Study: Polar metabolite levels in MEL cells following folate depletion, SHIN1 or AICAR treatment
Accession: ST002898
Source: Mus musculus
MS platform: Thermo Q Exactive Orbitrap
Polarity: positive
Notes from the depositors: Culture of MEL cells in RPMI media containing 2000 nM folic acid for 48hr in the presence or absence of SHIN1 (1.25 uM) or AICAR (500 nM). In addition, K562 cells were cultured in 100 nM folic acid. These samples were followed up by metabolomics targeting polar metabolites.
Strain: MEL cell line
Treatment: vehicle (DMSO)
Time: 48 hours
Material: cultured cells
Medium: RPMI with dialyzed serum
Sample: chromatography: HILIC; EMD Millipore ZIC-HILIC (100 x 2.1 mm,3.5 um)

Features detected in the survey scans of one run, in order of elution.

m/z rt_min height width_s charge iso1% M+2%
297.064 3.28 6.6e5 9 - - -
385.141 3.28 3.2e5 9 - - -
532.077 3.28 2.7e5 6 1 18 -
219.070 3.28 2.5e5 7 - - -
476.082 3.28 2.4e5 10 - - -
298.065 3.28 2.3e5 9 - - -
408.131 3.28 2.1e5 6 - - -
469.184 3.28 5.6e5 6 - - -
391.104 3.30 1.7e6 10 - - -
453.103 3.30 1.6e6 7 - - -
306.082 3.30 1.3e6 17 1 12 -
198.076 3.30 1.0e6 14 - - -
556.169 3.30 6.0e5 7 - - -
126.055 3.30 5.3e5 13 - - -
279.135 3.30 5.0e5 15 - - -
272.041 3.30 4.9e5 20 - - -
200.103 3.30 4.7e5 17 - - -
277.109 3.30 4.4e5 7 - - -
298.109 3.30 2.7e5 6 - - -
185.084 3.30 2.6e5 6 - - -
413.085 3.30 2.5e5 7 - - -
299.105 3.31 1.0e6 8 1 18 -
386.138 3.31 8.9e5 7 1 21 -
383.119 3.31 5.8e5 15 - - -
414.082 3.31 5.3e5 10 - - -
541.206 3.31 4.3e5 7 - - -
383.161 3.31 3.7e5 11 - - -
442.137 3.31 3.0e5 17 - - -
398.147 3.32 1.3e6 9 1 16 -
508.165 3.32 1.0e6 7 1 16 -
372.107 3.32 6.5e5 8 - - -
206.103 3.32 6.3e5 20 - - -
318.043 3.32 5.2e5 11 - - -
499.183 3.32 5.2e5 7 - - -
249.108 3.32 4.4e5 26 - - -
612.139 3.32 3.9e5 6 - - -
234.077 3.32 3.8e5 19 - - -
253.128 3.32 3.8e5 27 - - -
130.087 3.32 3.6e5 10 - - -
532.131 3.32 3.5e5 9 1 20 -
146.165 3.32 3.1e5 10 - - -
131.034 3.32 3.0e5 21 - - -
397.150 3.32 2.9e5 7 - - -
374.092 3.32 2.7e5 9 - - -
196.108 3.32 2.7e5 13 - - -
378.121 3.32 2.5e5 9 - - -
514.158 3.32 2.5e5 7 - - -
344.063 3.32 2.4e5 7 - - -
326.049 3.32 2.4e5 23 - - -
371.110 3.32 2.3e5 11 - - -
284.233 3.32 2.3e5 20 - - -
440.121 3.32 2.3e5 7 - - -
747.574 3.32 2.2e5 6 - - -
470.132 3.35 5.6e5 10 - - -
188.069 3.35 4.3e5 9 - - -
486.090 3.35 4.1e5 11 - - -
542.154 3.35 2.7e5 10 - - -
163.072 3.35 2.4e5 9 - - -
785.588 3.35 2.4e5 13 - - -
387.071 3.35 5.4e5 11 - - -
137.035 3.37 1.5e6 14 - - -
209.053 3.37 1.0e6 13 - - -
194.084 3.37 1.0e6 21 - - -
339.109 3.37 8.2e5 11 - - -
344.114 3.37 6.4e5 10 - - -
318.099 3.37 5.7e5 10 - - -
350.038 3.37 4.5e5 13 - - -
237.023 3.37 4.5e5 16 - - -
199.119 3.37 4.0e5 14 - - -
507.168 3.37 3.7e5 7 - - -
266.114 3.37 3.7e5 13 - - -
177.040 3.37 3.4e5 16 - - -
270.155 3.37 3.4e5 23 - - -
200.092 3.37 2.8e5 14 - - -
184.085 3.37 2.6e5 10 - - -
287.099 3.37 2.6e5 11 - - -
283.043 3.37 2.4e5 11 - - -
495.163 3.37 2.3e5 10 - - -
229.032 3.37 2.3e5 7 - - -
381.119 3.38 1.2e6 14 - - -
345.060 3.38 6.3e5 10 - - -
540.155 3.38 4.7e5 9 - - -
273.064 3.38 4.6e5 11 - - -
254.038 3.38 4.5e5 16 - - -
508.078 3.38 3.6e5 13 - - -
412.126 3.38 2.5e5 23 - - -
290.020 3.38 2.3e5 7 - - -
285.072 3.40 1.2e6 21 - - -
126.066 3.40 9.9e5 11 - - -
408.114 3.40 9.1e5 23 - - -
427.161 3.40 6.0e5 10 - - -
147.077 3.40 5.5e5 20 - - -
221.077 3.40 5.4e5 17 - - -
177.057 3.40 5.1e5 17 - - -
589.142 3.40 4.9e5 13 - - -
586.145 3.40 4.2e5 10 - - -
326.100 3.40 4.0e5 14 - - -
396.130 3.40 3.2e5 15 - - -
394.116 3.40 2.5e5 10 - - -
323.079 3.40 2.4e5 9 - - -
